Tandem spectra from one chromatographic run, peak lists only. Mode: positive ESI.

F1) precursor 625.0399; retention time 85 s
(477.990 m/z, 4)
(540.006 m/z, 11)
(558.017 m/z, 4)
(622.029 m/z, 100)
(623.032 m/z, 18)

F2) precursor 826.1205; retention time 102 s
(188.071 m/z, 36)
(189.075 m/z, 6)
(203.053 m/z, 7)
(205.097 m/z, 13)
(622.029 m/z, 100)
(623.030 m/z, 16)

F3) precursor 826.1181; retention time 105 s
(146.061 m/z, 6)
(188.071 m/z, 31)
(189.077 m/z, 4)
(203.052 m/z, 37)
(205.096 m/z, 15)
(622.031 m/z, 100)
(623.038 m/z, 16)
(644.011 m/z, 13)

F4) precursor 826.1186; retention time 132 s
(203.053 m/z, 24)
(204.057 m/z, 6)
(205.095 m/z, 100)
(206.095 m/z, 12)
(209.075 m/z, 4)
(644.010 m/z, 82)
(645.011 m/z, 17)
(646.021 m/z, 4)
(747.017 m/z, 5)

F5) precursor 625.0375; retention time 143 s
(477.990 m/z, 5)
(540.006 m/z, 12)
(558.016 m/z, 4)
(622.028 m/z, 100)
(623.032 m/z, 19)

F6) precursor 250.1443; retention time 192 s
(91.057 m/z, 6)
(98.977 m/z, 12)
(105.070 m/z, 11)
(119.049 m/z, 19)
(119.074 m/z, 5)
(133.063 m/z, 8)
(146.095 m/z, 7)
(147.044 m/z, 78)
(148.046 m/z, 7)
(163.128 m/z, 6)
(175.122 m/z, 6)
(191.041 m/z, 4)
(191.070 m/z, 100)
(192.071 m/z, 5)

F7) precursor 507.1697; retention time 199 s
(97.029 m/z, 100)
(98.033 m/z, 6)
(106.029 m/z, 13)
(107.034 m/z, 5)
(124.039 m/z, 7)
(147.044 m/z, 11)
(185.081 m/z, 4)
(201.006 m/z, 6)
(220.061 m/z, 19)
(237.027 m/z, 6)
(238.072 m/z, 5)
(254.066 m/z, 9)
(280.075 m/z, 5)
(365.061 m/z, 8)
(383.057 m/z, 5)
(400.121 m/z, 7)
(507.168 m/z, 30)

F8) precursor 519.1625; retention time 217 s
(131.048 m/z, 5)
(207.135 m/z, 4)
(271.060 m/z, 20)
(272.064 m/z, 4)
(297.076 m/z, 100)
(298.079 m/z, 21)
(299.083 m/z, 4)
(457.172 m/z, 4)
(517.227 m/z, 15)
(519.170 m/z, 4)

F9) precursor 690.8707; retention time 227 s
(84.044 m/z, 3)
(112.089 m/z, 2)
(115.086 m/z, 3)
(186.091 m/z, 2)
(199.074 m/z, 4)
(216.100 m/z, 3)
(254.161 m/z, 3)
(268.095 m/z, 7)
(285.121 m/z, 3)
(286.103 m/z, 4)
(303.143 m/z, 3)
(363.232 m/z, 7)
(381.086 m/z, 2)
(396.152 m/z, 5)
(414.156 m/z, 3)
(471.115 m/z, 4)
(498.313 m/z, 3)
(569.359 m/z, 2)
(615.157 m/z, 3)
(621.183 m/z, 2)
(633.828 m/z, 7)
(690.869 m/z, 100)

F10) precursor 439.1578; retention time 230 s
(84.080 m/z, 5)
(130.047 m/z, 5)
(133.062 m/z, 5)
(145.027 m/z, 5)
(147.039 m/z, 5)
(205.049 m/z, 5)
(245.076 m/z, 5)
(307.122 m/z, 5)
(357.184 m/z, 5)
(437.224 m/z, 5)
(439.156 m/z, 100)

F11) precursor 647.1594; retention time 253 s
(147.042 m/z, 9)
(238.072 m/z, 5)
(331.100 m/z, 40)
(332.112 m/z, 6)
(338.038 m/z, 9)
(339.045 m/z, 15)
(425.159 m/z, 7)
(445.181 m/z, 6)
(644.021 m/z, 9)
(647.155 m/z, 100)

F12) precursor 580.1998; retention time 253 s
(72.081 m/z, 3)
(97.029 m/z, 29)
(106.030 m/z, 11)
(123.048 m/z, 3)
(124.040 m/z, 9)
(129.054 m/z, 4)
(147.045 m/z, 5)
(153.020 m/z, 30)
(177.055 m/z, 11)
(195.028 m/z, 5)
(220.061 m/z, 22)
(238.072 m/z, 11)
(271.064 m/z, 13)
(273.077 m/z, 100)
(274.077 m/z, 16)
(275.087 m/z, 4)
(283.062 m/z, 8)
(287.057 m/z, 3)
(297.077 m/z, 25)
(298.080 m/z, 6)
(419.117 m/z, 11)
(442.135 m/z, 4)

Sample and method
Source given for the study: food metagenome
Mass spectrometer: maXis
Preparation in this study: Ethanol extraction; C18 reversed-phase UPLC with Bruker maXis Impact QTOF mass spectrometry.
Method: C18 RP-UPLC, Bruker maXis Impact QTOF
Material: food
Extract: ethanol
Dataset: ONR - Human Diet - QTOF
